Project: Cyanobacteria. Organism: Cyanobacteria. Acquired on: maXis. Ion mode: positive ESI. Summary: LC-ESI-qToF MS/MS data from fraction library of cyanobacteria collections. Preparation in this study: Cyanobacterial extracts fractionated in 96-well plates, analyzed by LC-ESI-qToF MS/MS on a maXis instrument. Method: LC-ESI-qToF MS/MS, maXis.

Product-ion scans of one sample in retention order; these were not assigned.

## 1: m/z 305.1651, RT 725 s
```text
108.080 = 278
157.080 = 326
180.999 = 278
190.161 = 278
264.157 = 264
267.196 = 271
303.064 = 298
303.115 = 999
303.157 = 271
303.233 = 264
```

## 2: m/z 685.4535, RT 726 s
```text
106.946 = 45
135.004 = 48
167.058 = 53
186.121 = 46
190.128 = 43
226.949 = 204
233.073 = 47
242.927 = 43
281.051 = 47
362.935 = 63
429.102 = 44
430.140 = 45
430.915 = 47
451.272 = 46
472.265 = 45
481.486 = 44
494.574 = 44
496.277 = 46
525.290 = 43
537.906 = 42
614.347 = 46
634.868 = 43
638.594 = 42
682.451 = 52
682.630 = 42
682.983 = 46
683.437 = 999
683.622 = 90
```

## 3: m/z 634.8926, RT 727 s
```text
156.983 = 108
158.963 = 735
158.997 = 106
159.967 = 92
221.945 = 121
226.951 = 624
227.952 = 102
230.982 = 114
254.138 = 102
265.974 = 108
268.296 = 92
283.264 = 96
294.939 = 196
362.927 = 522
401.939 = 106
430.912 = 999
431.057 = 87
431.913 = 92
442.309 = 87
493.546 = 87
498.902 = 235
500.911 = 94
537.893 = 96
566.884 = 191
569.309 = 260
570.315 = 187
620.664 = 106
632.391 = 102
```

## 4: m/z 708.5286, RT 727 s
```text
90.972 = 139
150.134 = 101
200.948 = 103
226.952 = 150
265.961 = 142
322.365 = 93
439.204 = 172
441.209 = 129
452.164 = 107
495.266 = 999
495.387 = 117
496.266 = 324
497.270 = 125
537.934 = 97
551.328 = 855
552.330 = 443
579.333 = 95
584.229 = 101
607.385 = 156
608.392 = 95
640.415 = 139
641.428 = 97
663.454 = 825
664.457 = 410
665.465 = 125
688.682 = 107
704.790 = 121
705.795 = 95
```

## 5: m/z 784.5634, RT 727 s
```text
106.067 = 62
120.102 = 58
121.092 = 83
122.096 = 999
123.098 = 249
124.090 = 59
129.986 = 62
158.969 = 55
193.086 = 58
216.916 = 62
226.954 = 354
242.930 = 55
243.938 = 103
265.966 = 65
311.929 = 61
430.920 = 90
439.159 = 58
482.906 = 70
518.897 = 61
551.322 = 99
567.929 = 59
614.350 = 58
634.890 = 58
648.812 = 66
651.928 = 67
753.912 = 62
782.528 = 79
784.563 = 83
```

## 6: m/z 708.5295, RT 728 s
```text
158.966 = 71
165.014 = 34
214.118 = 43
226.952 = 71
307.133 = 46
362.926 = 36
383.140 = 48
384.141 = 37
439.200 = 552
440.208 = 97
471.923 = 42
495.265 = 999
496.268 = 332
497.265 = 45
521.229 = 36
542.012 = 36
550.980 = 37
551.328 = 546
552.328 = 197
552.401 = 39
553.325 = 50
607.392 = 209
608.392 = 102
663.454 = 763
664.456 = 350
665.459 = 76
704.802 = 41
706.537 = 44
```

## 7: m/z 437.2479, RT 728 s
```text
189.993 = 527
233.040 = 483
239.145 = 393
265.963 = 460
266.965 = 449
286.306 = 415
300.972 = 999
315.149 = 550
323.284 = 427
324.308 = 415
371.241 = 427
391.245 = 595
394.238 = 449
434.198 = 393
434.262 = 606
434.290 = 382
435.299 = 449
435.343 = 438
```

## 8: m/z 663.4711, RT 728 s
```text
158.964 = 132
164.149 = 95
173.151 = 102
226.949 = 260
296.935 = 87
311.285 = 89
320.859 = 146
327.091 = 89
362.925 = 353
383.141 = 97
384.122 = 97
385.441 = 112
430.914 = 227
439.201 = 406
440.201 = 128
494.549 = 85
495.265 = 999
496.270 = 432
510.298 = 85
525.282 = 112
528.921 = 104
540.595 = 85
551.327 = 130
596.426 = 95
599.725 = 83
603.390 = 83
607.392 = 388
660.348 = 160
```

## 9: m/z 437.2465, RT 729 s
```text
182.972 = 551
210.113 = 577
226.947 = 589
232.976 = 538
233.982 = 551
249.153 = 474
299.086 = 666
304.968 = 513
320.870 = 666
321.869 = 538
347.147 = 474
349.237 = 448
371.161 = 986
371.821 = 474
431.073 = 653
434.209 = 423
434.289 = 551
435.231 = 487
435.280 = 999
```

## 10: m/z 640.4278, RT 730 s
```text
171.063 = 451
186.124 = 473
198.958 = 338
199.981 = 308
218.923 = 293
226.953 = 827
232.982 = 323
265.960 = 999
283.270 = 398
294.936 = 308
296.099 = 323
324.365 = 331
333.950 = 346
362.919 = 300
371.160 = 331
391.186 = 346
393.701 = 361
420.252 = 331
445.289 = 346
493.250 = 368
553.333 = 300
569.333 = 526
570.321 = 413
572.914 = 308
636.911 = 300
637.361 = 398
638.541 = 361
638.606 = 428
```

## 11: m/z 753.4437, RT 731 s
```text
94.066 = 239
95.066 = 88
129.991 = 91
158.961 = 77
208.104 = 75
208.963 = 90
226.951 = 201
236.173 = 74
243.943 = 75
265.965 = 86
272.192 = 80
304.985 = 99
311.922 = 86
362.922 = 77
419.249 = 129
419.756 = 96
424.274 = 82
430.917 = 75
483.019 = 83
683.430 = 130
685.433 = 999
686.437 = 595
687.436 = 94
711.393 = 86
735.077 = 80
751.472 = 107
751.515 = 107
753.440 = 190
```

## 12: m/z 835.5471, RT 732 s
```text
105.982 = 50
158.965 = 78
163.919 = 60
173.078 = 999
174.082 = 82
175.121 = 82
226.951 = 645
227.952 = 61
265.961 = 82
355.066 = 57
357.014 = 50
359.021 = 53
362.930 = 64
404.917 = 50
430.912 = 191
475.288 = 58
498.901 = 75
498.962 = 53
566.890 = 183
627.449 = 50
634.885 = 140
659.637 = 54
685.434 = 89
702.862 = 96
771.489 = 85
772.495 = 55
831.599 = 59
832.607 = 126
```

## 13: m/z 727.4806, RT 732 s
```text
685.433 = 999
686.436 = 441
687.440 = 111
```

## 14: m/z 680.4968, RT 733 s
```text
158.963 = 101
158.981 = 66
200.104 = 80
207.034 = 85
226.952 = 66
257.092 = 60
269.947 = 74
271.080 = 66
307.109 = 63
362.928 = 85
383.144 = 112
430.901 = 66
439.197 = 189
440.202 = 68
495.264 = 799
496.267 = 239
551.326 = 412
552.335 = 117
598.317 = 60
608.395 = 91
614.341 = 67
615.340 = 66
635.733 = 60
663.449 = 999
664.452 = 640
665.451 = 169
677.407 = 64
678.918 = 66
```

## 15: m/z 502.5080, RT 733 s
```text
122.096 = 333
129.986 = 333
158.962 = 379
159.969 = 444
184.060 = 342
188.987 = 379
190.899 = 333
214.123 = 370
226.951 = 629
227.953 = 389
231.211 = 472
232.981 = 370
254.279 = 352
265.960 = 342
276.155 = 546
287.121 = 352
295.191 = 490
300.963 = 555
320.861 = 333
336.415 = 333
363.172 = 342
369.157 = 398
433.212 = 398
437.231 = 657
459.217 = 342
459.281 = 342
485.344 = 407
500.518 = 999
```

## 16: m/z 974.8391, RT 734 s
```text
158.965 = 251
226.950 = 999
227.960 = 400
231.096 = 114
265.959 = 80
294.933 = 261
306.896 = 91
310.134 = 97
313.167 = 84
313.262 = 84
315.103 = 337
329.076 = 89
362.925 = 358
430.916 = 318
494.567 = 704
495.567 = 487
496.566 = 110
516.687 = 93
533.484 = 99
634.850 = 120
634.884 = 166
686.505 = 84
702.862 = 255
704.862 = 93
770.848 = 167
838.838 = 192
943.633 = 89
971.539 = 112
```

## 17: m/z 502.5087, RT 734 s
```text
127.033 = 306
129.984 = 293
151.096 = 337
159.072 = 318
159.959 = 243
201.074 = 300
226.953 = 624
226.995 = 343
230.978 = 325
265.959 = 256
294.936 = 281
301.997 = 262
305.155 = 300
333.986 = 250
388.859 = 275
399.223 = 250
437.234 = 999
443.350 = 250
455.329 = 262
457.324 = 343
458.948 = 356
468.795 = 275
476.520 = 262
495.873 = 256
499.295 = 337
500.284 = 256
500.515 = 300
500.795 = 318
```

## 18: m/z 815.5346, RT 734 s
```text
150.127 = 999
151.131 = 178
157.138 = 89
158.965 = 258
216.922 = 83
226.952 = 373
265.961 = 145
269.869 = 97
280.908 = 93
311.188 = 91
352.898 = 91
362.922 = 163
396.259 = 101
404.907 = 89
409.152 = 85
485.300 = 129
537.260 = 101
542.938 = 85
608.896 = 111
664.459 = 103
685.479 = 85
688.874 = 99
702.860 = 125
746.689 = 129
784.963 = 99
812.500 = 95
813.489 = 103
813.612 = 93
```

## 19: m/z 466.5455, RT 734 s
```text
127.145 = 357
214.257 = 365
226.953 = 285
227.952 = 341
265.957 = 999
272.320 = 309
273.145 = 389
298.236 = 301
352.797 = 325
362.930 = 420
363.290 = 365
375.112 = 301
397.289 = 349
421.026 = 301
427.292 = 349
463.283 = 634
463.786 = 452
464.212 = 301
464.286 = 611
464.350 = 357
464.522 = 230
464.744 = 278
464.783 = 357
464.792 = 325
```

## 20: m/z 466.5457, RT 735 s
```text
127.152 = 278
129.986 = 315
141.125 = 260
158.965 = 454
182.969 = 284
193.016 = 284
222.093 = 272
226.950 = 999
228.268 = 309
259.963 = 224
261.113 = 224
265.957 = 775
332.192 = 266
350.201 = 248
354.151 = 297
362.229 = 278
382.159 = 284
383.175 = 266
407.336 = 333
419.277 = 236
429.286 = 278
463.185 = 218
463.279 = 557
463.778 = 696
464.239 = 696
464.297 = 732
464.432 = 230
464.522 = 218
```

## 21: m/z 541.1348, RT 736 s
```text
135.002 = 898
161.023 = 516
200.949 = 505
226.952 = 528
258.272 = 853
265.964 = 965
268.303 = 909
270.983 = 561
284.337 = 505
285.052 = 516
336.923 = 932
347.087 = 505
358.286 = 528
405.927 = 483
469.337 = 528
482.259 = 494
487.363 = 494
502.492 = 988
502.565 = 819
503.503 = 875
504.511 = 494
508.560 = 595
538.556 = 505
538.595 = 999
539.263 = 696
539.324 = 819
539.549 = 763
539.589 = 864
```

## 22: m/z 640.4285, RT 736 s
```text
122.094 = 582
135.000 = 511
158.965 = 809
164.108 = 773
170.096 = 571
185.080 = 678
214.983 = 690
226.952 = 844
242.920 = 523
265.960 = 999
283.265 = 523
299.977 = 594
339.988 = 606
362.931 = 523
369.082 = 511
372.899 = 606
378.825 = 511
433.924 = 523
494.572 = 547
503.480 = 523
513.273 = 666
553.303 = 654
555.234 = 535
569.318 = 749
570.321 = 797
575.474 = 547
637.488 = 618
638.446 = 618
```

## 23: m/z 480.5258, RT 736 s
```text
111.117 = 112
144.138 = 109
170.080 = 107
228.233 = 361
242.284 = 135
256.263 = 999
257.267 = 365
269.317 = 138
284.293 = 290
287.145 = 104
312.332 = 202
325.068 = 104
327.341 = 107
359.198 = 114
369.384 = 116
411.241 = 121
413.256 = 104
439.242 = 104
441.295 = 363
442.302 = 211
453.951 = 100
460.789 = 100
465.157 = 123
477.164 = 131
477.220 = 119
477.278 = 109
477.749 = 126
478.499 = 318
```

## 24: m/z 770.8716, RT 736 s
```text
108.079 = 85
109.082 = 61
129.991 = 49
158.963 = 301
226.951 = 999
227.953 = 107
265.975 = 59
283.264 = 49
312.214 = 49
362.926 = 190
401.935 = 49
430.915 = 275
432.905 = 100
469.935 = 58
498.905 = 173
499.904 = 66
500.902 = 61
502.939 = 49
511.247 = 55
566.890 = 228
568.915 = 70
593.266 = 61
603.405 = 58
634.877 = 130
702.857 = 86
702.916 = 56
732.399 = 54
767.430 = 52
```

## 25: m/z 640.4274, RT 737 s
```text
122.096 = 692
129.991 = 490
142.063 = 567
147.010 = 451
166.084 = 442
171.062 = 394
196.979 = 471
200.959 = 451
207.961 = 403
213.074 = 528
226.947 = 490
230.927 = 394
236.975 = 432
243.125 = 403
271.152 = 384
282.317 = 730
283.262 = 999
284.824 = 442
371.233 = 394
401.226 = 375
430.916 = 692
460.268 = 442
469.958 = 577
494.545 = 413
570.320 = 375
601.382 = 423
637.347 = 451
638.676 = 769
```

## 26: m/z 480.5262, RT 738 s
```text
133.103 = 68
141.165 = 76
228.230 = 241
229.236 = 99
238.256 = 80
243.283 = 67
256.260 = 999
257.261 = 125
284.295 = 167
326.371 = 82
367.077 = 80
391.185 = 69
426.474 = 73
438.466 = 78
441.296 = 83
442.294 = 83
446.296 = 83
476.681 = 84
477.283 = 80
478.217 = 131
```

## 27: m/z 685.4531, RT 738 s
```text
110.096 = 48
158.964 = 51
197.974 = 42
200.951 = 45
201.071 = 41
205.132 = 38
226.950 = 64
232.089 = 58
246.112 = 38
249.147 = 44
265.974 = 42
276.109 = 39
284.299 = 50
311.314 = 49
350.956 = 38
362.941 = 50
379.917 = 38
419.229 = 43
430.908 = 72
431.916 = 42
494.560 = 40
499.927 = 48
593.721 = 38
608.818 = 44
615.361 = 51
681.379 = 40
683.431 = 999
683.595 = 42
```

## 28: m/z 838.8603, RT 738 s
```text
158.965 = 256
184.985 = 60
197.974 = 57
226.951 = 999
227.952 = 141
265.956 = 105
266.964 = 60
294.934 = 158
317.928 = 65
362.925 = 235
395.008 = 56
419.244 = 81
430.915 = 175
432.910 = 120
465.220 = 65
466.818 = 68
494.567 = 60
498.900 = 125
566.882 = 169
567.022 = 56
607.875 = 59
634.866 = 105
702.859 = 276
703.860 = 122
770.846 = 163
771.483 = 161
772.491 = 73
773.489 = 65
```

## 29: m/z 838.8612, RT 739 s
```text
158.963 = 226
175.046 = 66
176.222 = 66
226.950 = 999
227.949 = 202
265.961 = 99
287.121 = 87
294.935 = 130
311.106 = 70
329.083 = 65
359.224 = 73
362.924 = 142
401.936 = 95
430.913 = 344
431.952 = 66
498.896 = 192
500.985 = 79
566.886 = 378
567.893 = 115
634.876 = 172
634.951 = 68
670.452 = 65
702.866 = 562
703.871 = 130
704.849 = 76
771.476 = 95
771.837 = 87
772.485 = 83
```

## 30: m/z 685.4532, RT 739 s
```text
156.983 = 83
157.077 = 70
158.960 = 101
190.124 = 69
216.916 = 66
226.949 = 150
265.959 = 136
268.935 = 64
277.174 = 64
294.921 = 64
294.945 = 82
297.270 = 83
311.282 = 66
333.952 = 59
342.004 = 61
362.925 = 85
412.992 = 69
430.907 = 193
469.918 = 66
483.210 = 61
494.548 = 70
518.338 = 78
550.946 = 64
625.351 = 69
669.468 = 82
683.430 = 999
683.520 = 62
683.607 = 70
```

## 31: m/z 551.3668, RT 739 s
```text
122.096 = 292
158.962 = 372
184.101 = 299
201.074 = 372
226.950 = 277
233.921 = 284
241.068 = 299
256.270 = 328
265.965 = 299
271.112 = 292
282.311 = 321
283.319 = 328
299.370 = 299
337.138 = 306
353.226 = 277
361.161 = 386
363.946 = 379
465.245 = 299
472.523 = 321
477.265 = 335
481.267 = 999
492.559 = 292
496.537 = 299
507.276 = 292
513.389 = 321
525.776 = 299
548.613 = 292
549.340 = 481
```

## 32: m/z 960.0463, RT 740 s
```text
226.948 = 124
226.982 = 41
296.098 = 44
301.160 = 43
306.940 = 46
311.294 = 43
345.279 = 41
362.926 = 93
430.914 = 70
431.923 = 43
432.929 = 45
480.509 = 999
481.516 = 397
482.521 = 79
494.559 = 78
521.537 = 44
522.532 = 49
523.593 = 60
524.581 = 42
524.613 = 67
538.597 = 60
563.208 = 49
569.336 = 48
770.851 = 50
848.678 = 49
857.582 = 54
862.875 = 49
957.656 = 46
```

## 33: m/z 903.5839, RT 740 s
```text
158.960 = 143
226.950 = 999
227.952 = 172
242.920 = 81
243.941 = 75
265.964 = 112
278.963 = 86
284.259 = 97
294.936 = 141
297.191 = 112
362.925 = 271
401.931 = 79
421.222 = 73
430.917 = 123
480.964 = 77
494.556 = 77
496.071 = 90
498.900 = 79
566.886 = 105
569.307 = 110
610.394 = 75
634.879 = 328
702.858 = 207
703.901 = 101
755.631 = 82
770.846 = 130
838.831 = 103
839.828 = 86
```

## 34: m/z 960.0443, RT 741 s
```text
108.080 = 39
135.005 = 39
158.967 = 40
158.992 = 48
216.917 = 40
226.950 = 152
227.956 = 40
277.956 = 40
281.943 = 51
282.963 = 54
295.043 = 39
309.279 = 45
362.932 = 48
430.914 = 87
443.272 = 41
443.310 = 39
448.246 = 39
466.528 = 56
480.512 = 999
481.229 = 48
481.515 = 480
482.518 = 119
495.563 = 64
498.909 = 69
566.885 = 97
601.555 = 45
809.854 = 39
826.877 = 44
```

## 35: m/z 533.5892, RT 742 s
```text
102.092 = 203
147.066 = 191
149.046 = 288
158.966 = 999
169.044 = 216
214.253 = 169
226.954 = 517
227.965 = 203
247.818 = 169
254.283 = 377
255.289 = 233
256.269 = 224
259.085 = 195
265.963 = 529
282.278 = 301
282.314 = 250
284.291 = 195
284.325 = 169
300.993 = 199
335.097 = 186
362.934 = 178
430.910 = 182
453.784 = 351
463.157 = 182
503.106 = 347
531.285 = 271
531.350 = 525
531.531 = 203
```

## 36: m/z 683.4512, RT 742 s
```text
150.126 = 471
158.967 = 688
162.091 = 386
207.084 = 358
226.951 = 971
284.264 = 377
289.024 = 443
312.306 = 405
338.911 = 377
346.255 = 433
362.923 = 754
379.924 = 396
408.897 = 396
430.912 = 480
463.786 = 377
481.963 = 358
526.168 = 405
558.866 = 415
571.321 = 377
613.347 = 999
614.382 = 688
616.322 = 377
617.325 = 396
641.047 = 424
676.199 = 377
679.452 = 367
680.526 = 377
681.399 = 386
```

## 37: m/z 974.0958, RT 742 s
```text
158.962 = 45
218.923 = 55
226.951 = 464
228.964 = 45
243.803 = 40
294.933 = 75
299.076 = 47
311.929 = 42
315.101 = 41
362.926 = 211
430.918 = 131
431.922 = 45
437.207 = 40
480.507 = 42
494.566 = 999
495.570 = 334
496.570 = 84
497.599 = 43
498.900 = 68
522.601 = 40
523.592 = 50
566.891 = 92
634.883 = 111
702.864 = 110
704.880 = 58
770.856 = 70
838.837 = 181
903.568 = 42
```

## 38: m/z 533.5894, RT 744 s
```text
129.985 = 483
158.967 = 308
226.951 = 999
227.954 = 342
252.974 = 389
254.280 = 295
265.961 = 536
267.280 = 295
279.293 = 275
282.274 = 282
284.291 = 503
300.067 = 315
300.964 = 275
309.330 = 342
353.792 = 268
445.205 = 275
447.904 = 315
464.294 = 329
467.154 = 302
469.807 = 302
488.752 = 275
507.811 = 308
529.828 = 308
530.823 = 335
530.877 = 382
531.345 = 751
531.376 = 557
531.550 = 342
```

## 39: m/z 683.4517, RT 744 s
```text
158.974 = 321
197.977 = 232
214.121 = 220
226.951 = 999
227.964 = 309
256.962 = 220
293.172 = 268
324.946 = 220
340.035 = 297
362.934 = 422
371.360 = 244
377.041 = 250
404.337 = 226
421.725 = 262
430.907 = 416
441.300 = 250
474.117 = 220
496.272 = 238
506.551 = 232
524.902 = 309
599.014 = 220
609.835 = 333
611.428 = 285
613.343 = 600
615.321 = 262
619.400 = 256
681.379 = 529
681.463 = 327
```

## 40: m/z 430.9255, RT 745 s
```text
76.028 = 52
144.100 = 36
157.987 = 41
158.963 = 159
159.964 = 33
226.869 = 32
226.951 = 999
227.955 = 67
228.000 = 48
228.951 = 43
245.068 = 47
245.106 = 57
252.880 = 38
294.731 = 41
294.934 = 37
303.112 = 36
311.291 = 48
312.305 = 38
313.305 = 35
318.884 = 43
360.973 = 32
362.748 = 34
363.928 = 59
366.099 = 42
409.274 = 39
429.226 = 42
429.281 = 54
429.319 = 255
```

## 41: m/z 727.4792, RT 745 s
```text
158.962 = 163
188.870 = 128
214.118 = 101
226.952 = 286
232.982 = 155
236.987 = 110
253.063 = 110
265.170 = 125
270.982 = 134
352.886 = 120
404.918 = 128
466.523 = 123
498.914 = 136
526.029 = 101
536.260 = 147
541.975 = 120
553.356 = 110
657.376 = 190
658.381 = 123
659.315 = 176
685.437 = 999
686.433 = 158
687.445 = 134
694.443 = 115
703.443 = 187
723.444 = 120
724.463 = 118
724.518 = 120
```

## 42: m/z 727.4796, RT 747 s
```text
135.005 = 317
158.965 = 288
198.123 = 265
218.932 = 241
226.951 = 570
253.064 = 229
259.133 = 300
270.976 = 265
294.930 = 394
351.278 = 259
361.102 = 259
362.931 = 235
430.922 = 247
441.306 = 253
488.876 = 265
503.356 = 241
507.328 = 235
534.571 = 235
554.978 = 294
563.216 = 247
592.788 = 265
629.311 = 276
636.881 = 253
657.372 = 282
658.370 = 353
660.370 = 259
685.438 = 929
686.439 = 999
```

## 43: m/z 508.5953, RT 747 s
```text
121.061 = 356
156.075 = 391
183.096 = 486
197.975 = 400
243.287 = 382
258.282 = 330
268.310 = 382
269.116 = 330
327.225 = 374
332.171 = 348
370.748 = 356
376.911 = 356
381.192 = 452
408.337 = 417
418.264 = 443
437.230 = 999
438.245 = 643
441.247 = 452
441.398 = 382
442.309 = 348
466.497 = 539
471.125 = 504
501.255 = 382
505.329 = 356
505.546 = 643
506.284 = 460
506.545 = 912
506.582 = 339
```

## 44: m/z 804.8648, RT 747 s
```text
158.962 = 125
189.095 = 87
226.951 = 999
228.955 = 115
243.942 = 113
256.975 = 85
258.973 = 93
299.207 = 83
325.155 = 91
337.845 = 83
362.931 = 306
379.926 = 129
430.914 = 252
477.369 = 93
486.969 = 83
492.955 = 89
498.902 = 358
568.893 = 83
600.853 = 83
634.872 = 101
634.930 = 105
666.057 = 95
668.865 = 91
669.168 = 87
702.873 = 107
788.644 = 91
800.525 = 85
801.519 = 109
```

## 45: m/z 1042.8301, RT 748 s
```text
134.983 = 123
158.965 = 86
226.951 = 999
227.952 = 143
258.166 = 97
265.958 = 140
270.979 = 92
294.940 = 83
344.970 = 83
354.897 = 133
362.924 = 612
430.913 = 315
488.867 = 128
494.568 = 93
498.896 = 159
560.532 = 95
567.892 = 88
568.427 = 81
702.877 = 105
702.954 = 88
770.856 = 143
771.854 = 107
838.840 = 83
906.822 = 282
917.281 = 90
940.819 = 90
974.810 = 133
1017.757 = 85
```

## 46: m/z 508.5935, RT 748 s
```text
144.079 = 435
199.096 = 326
226.962 = 279
230.109 = 394
236.984 = 313
239.962 = 286
254.287 = 306
259.117 = 279
265.961 = 286
273.142 = 306
282.321 = 286
307.950 = 299
314.959 = 279
370.142 = 313
380.807 = 367
430.119 = 306
437.225 = 660
438.252 = 333
441.291 = 299
466.398 = 340
466.505 = 591
467.496 = 564
469.328 = 340
480.522 = 537
487.807 = 381
505.310 = 537
505.549 = 999
506.551 = 700
```

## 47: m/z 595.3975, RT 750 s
```text
129.988 = 366
158.964 = 345
173.080 = 457
217.115 = 296
226.952 = 999
252.874 = 331
271.152 = 296
272.159 = 310
285.300 = 387
294.941 = 464
349.196 = 331
354.376 = 373
362.929 = 443
388.867 = 380
402.930 = 317
415.772 = 331
469.225 = 317
482.778 = 338
492.573 = 331
506.569 = 394
509.296 = 317
521.570 = 310
525.288 = 647
526.282 = 528
558.561 = 359
562.360 = 317
593.315 = 310
593.369 = 471
```

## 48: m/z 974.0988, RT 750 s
```text
158.962 = 126
216.919 = 71
226.951 = 683
265.958 = 128
294.939 = 131
300.981 = 71
315.114 = 72
362.927 = 488
363.935 = 98
364.931 = 101
417.230 = 86
430.911 = 257
448.877 = 83
494.567 = 999
494.945 = 71
495.567 = 521
496.578 = 179
498.899 = 101
499.903 = 131
566.887 = 92
634.879 = 98
702.861 = 189
770.848 = 93
838.846 = 225
877.847 = 74
906.819 = 113
907.808 = 96
940.739 = 104
```

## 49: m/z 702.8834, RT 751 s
```text
126.954 = 55
158.967 = 267
159.968 = 57
197.988 = 55
215.042 = 47
216.928 = 50
226.957 = 867
227.962 = 93
236.990 = 43
265.977 = 92
284.905 = 46
294.951 = 72
362.935 = 190
369.899 = 49
405.305 = 62
430.925 = 999
498.915 = 151
501.981 = 45
528.849 = 51
566.903 = 193
566.947 = 49
568.902 = 54
569.322 = 82
579.296 = 50
605.927 = 51
655.476 = 51
670.885 = 48
699.426 = 55
```
